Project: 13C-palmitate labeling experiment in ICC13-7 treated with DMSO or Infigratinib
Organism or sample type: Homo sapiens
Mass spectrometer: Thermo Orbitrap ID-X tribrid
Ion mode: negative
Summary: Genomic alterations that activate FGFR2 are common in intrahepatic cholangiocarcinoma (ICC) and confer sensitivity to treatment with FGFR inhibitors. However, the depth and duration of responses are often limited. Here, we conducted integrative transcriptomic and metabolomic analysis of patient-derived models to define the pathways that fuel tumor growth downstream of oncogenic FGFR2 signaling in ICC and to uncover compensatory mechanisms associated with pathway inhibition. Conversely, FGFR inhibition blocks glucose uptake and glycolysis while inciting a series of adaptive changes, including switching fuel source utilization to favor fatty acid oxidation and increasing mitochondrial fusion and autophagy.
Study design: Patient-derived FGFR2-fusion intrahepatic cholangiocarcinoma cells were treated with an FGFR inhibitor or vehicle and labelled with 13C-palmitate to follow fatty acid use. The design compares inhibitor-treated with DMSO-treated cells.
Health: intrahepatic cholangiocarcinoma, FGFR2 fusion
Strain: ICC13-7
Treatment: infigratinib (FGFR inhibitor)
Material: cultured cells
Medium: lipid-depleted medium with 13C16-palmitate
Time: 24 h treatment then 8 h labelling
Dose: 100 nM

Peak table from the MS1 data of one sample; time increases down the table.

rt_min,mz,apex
1.68,116.928,6.1e5
1.68,175.043,1.4e5
1.71,255.070,8.0e5
1.71,253.090,7.4e5
1.71,301.090,7.2e5
1.71,283.101,6.5e5
1.71,355.158,6.4e5
1.71,371.153,5.5e5
1.71,269.085,4.7e5
1.71,269.139,4.7e5
1.71,303.137,3.7e5
1.71,325.112,2.9e5
1.71,159.066,1.1e5
1.71,113.036,1.1e5
1.71,181.054,1.0e5
1.73,175.043,1.4e5
1.76,341.143,1.7e6
1.76,241.054,1.2e6
1.76,357.138,6.7e5
1.76,175.043,6.2e5
1.76,357.174,4.7e5
1.76,265.145,4.6e5
1.76,309.171,3.3e5
1.76,281.249,3.2e5
1.76,297.080,3.1e5
1.76,135.945,2.5e5
1.76,101.061,1.5e5
1.76,103.040,1.1e5
1.76,196.025,1.1e5
1.77,134.895,1.2e6
1.77,162.982,7.3e5
1.77,167.038,5.7e5
1.77,117.929,3.0e5
1.77,141.924,2.4e5
1.77,182.010,1.1e5
1.80,249.059,1.6e6
1.80,153.023,1.2e6
1.80,257.176,1.1e6
1.80,185.155,7.8e5
1.80,343.158,6.5e5
1.80,271.228,5.8e5
1.80,267.160,5.2e5
1.80,285.207,5.0e5
1.80,241.217,4.6e5
1.80,283.065,3.8e5
1.80,355.122,3.6e5
1.80,269.212,3.0e5
1.80,241.181,2.8e5
1.80,329.143,2.6e5
1.80,365.118,2.2e5
1.80,118.993,1.9e5
1.80,141.092,1.4e5
1.80,197.049,9.4e4
1.80,193.087,9.3e4
1.80,136.893,8.7e4
1.80,182.097,8.4e4
1.81,116.929,9.1e5
1.81,171.139,4.5e5
1.84,229.145,1.2e6
1.84,157.123,1.2e6
1.84,247.043,6.0e5
1.84,215.093,5.0e5
1.84,197.155,4.7e5
1.84,253.144,2.8e5
1.84,187.134,2.7e5
1.84,248.080,2.6e5
1.84,155.027,2.5e5
1.84,241.108,2.3e5
1.84,241.145,2.1e5
1.84,183.103,1.9e5
1.84,114.934,1.9e5
1.84,243.197,1.8e5
1.84,182.010,1.3e5
1.84,137.941,9.3e4
1.85,187.007,8.8e5
1.85,100.986,1.5e5
1.85,135.895,1.2e5
1.87,235.043,9.7e5
1.87,134.895,9.1e5
1.87,269.049,2.8e5
1.87,447.206,2.4e5
1.87,227.165,1.9e5
1.87,165.023,1.6e5
1.87,161.914,9.5e4
1.88,169.123,5.8e5
1.88,183.139,4.2e5
1.91,213.150,1.3e6
1.91,198.088,3.2e5
1.91,465.199,1.0e5
1.91,197.118,9.2e4
1.92,141.924,2.2e5
1.94,307.053,4.8e5
1.94,159.103,2.7e5
1.94,202.075,2.0e5
1.94,195.030,1.8e5
1.94,189.113,1.5e5
1.96,202.080,3.3e5
1.98,213.023,1.6e6
1.98,227.129,7.1e5
1.98,141.092,7.0e5
